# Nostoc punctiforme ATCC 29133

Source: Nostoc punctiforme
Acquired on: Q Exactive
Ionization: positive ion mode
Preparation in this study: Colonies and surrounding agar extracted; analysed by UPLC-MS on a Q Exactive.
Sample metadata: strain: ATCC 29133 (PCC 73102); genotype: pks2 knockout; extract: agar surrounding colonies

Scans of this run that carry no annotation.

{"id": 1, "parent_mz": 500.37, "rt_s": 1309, "mass": [232.927,250.937,255.942,273.954,362.884,380.895,407.315,409.854,410.352,423.304,425.327,451.342,453.360,500.368], "rel": [100,73,24,19,13,12,21,17,16,13,21,27,22,33]}

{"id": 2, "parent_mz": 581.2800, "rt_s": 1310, "mass": [214.917,232.927,250.938,255.943,273.954,362.885,466.822,484.796,494.806,499.812,512.812,513.807,515.793,581.276], "rel": [6,33,25,6,6,5,19,5,6,5,5,5,6,100]}

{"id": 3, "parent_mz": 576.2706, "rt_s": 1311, "mass": [214.917,232.927,250.937,255.944,273.954,344.874,362.885,380.895,437.192,437.694,438.196,466.816,485.795,513.804], "rel": [16,100,68,26,14,13,49,43,48,36,14,12,13,18]}

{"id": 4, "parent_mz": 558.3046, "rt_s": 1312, "mass": [232.927,250.938,337.157,362.884,380.895,385.900,418.183,418.685,430.183,430.685,431.191,431.692,474.832,492.842], "rel": [28,21,21,58,42,16,100,44,37,18,50,23,26,17]}

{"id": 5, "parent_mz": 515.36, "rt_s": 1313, "mass": [214.916,232.927,250.937,255.943,273.953,344.873,353.125,362.885,380.895,385.900,398.833,416.844,426.827,444.839], "rel": [14,100,72,27,15,12,27,56,42,12,21,26,14,18]}

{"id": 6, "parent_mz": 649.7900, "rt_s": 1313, "mass": [86.097,90.977,184.073,232.928,250.938,282.902,325.272,350.890,468.824,474.832,507.406,507.796,516.911,535.790], "rel": [13,10,76,29,30,29,100,10,9,13,9,11,11,14]}

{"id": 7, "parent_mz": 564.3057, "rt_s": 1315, "mass": [232.927,270.066,307.084,365.170,424.183,425.191,425.693,426.193,437.191,437.693,438.198,438.700,478.807,496.818], "rel": [6,13,6,7,5,100,40,11,46,22,35,13,5,16]}

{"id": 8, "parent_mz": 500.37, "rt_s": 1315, "mass": [232.927,250.938,255.944,273.954,362.883,386.849,400.846,407.317,409.855,410.351,425.326,451.344,453.358,500.368], "rel": [100,92,30,15,13,14,16,21,25,13,21,19,22,37]}

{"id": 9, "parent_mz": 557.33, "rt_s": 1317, "mass": [232.927,250.938,337.158,344.873,358.163,362.884,380.895,385.900,418.183,418.685,430.184,430.684,431.190,431.692], "rel": [67,50,30,24,17,100,72,25,97,38,43,17,47,18]}

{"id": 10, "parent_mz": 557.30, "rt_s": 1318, "mass": [232.927,250.938,337.158,344.873,362.884,380.895,385.900,418.184,418.685,430.184,431.191,431.693,474.831,492.842], "rel": [37,25,19,19,88,63,20,100,37,38,43,18,39,25]}

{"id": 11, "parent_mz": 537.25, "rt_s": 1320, "mass": [104.107,184.072,232.927,250.938,255.943,282.904,299.060,300.914,421.337,439.345,466.828,479.338,497.350,537.250], "rel": [14,27,58,46,13,27,36,12,14,18,15,12,22,100]}
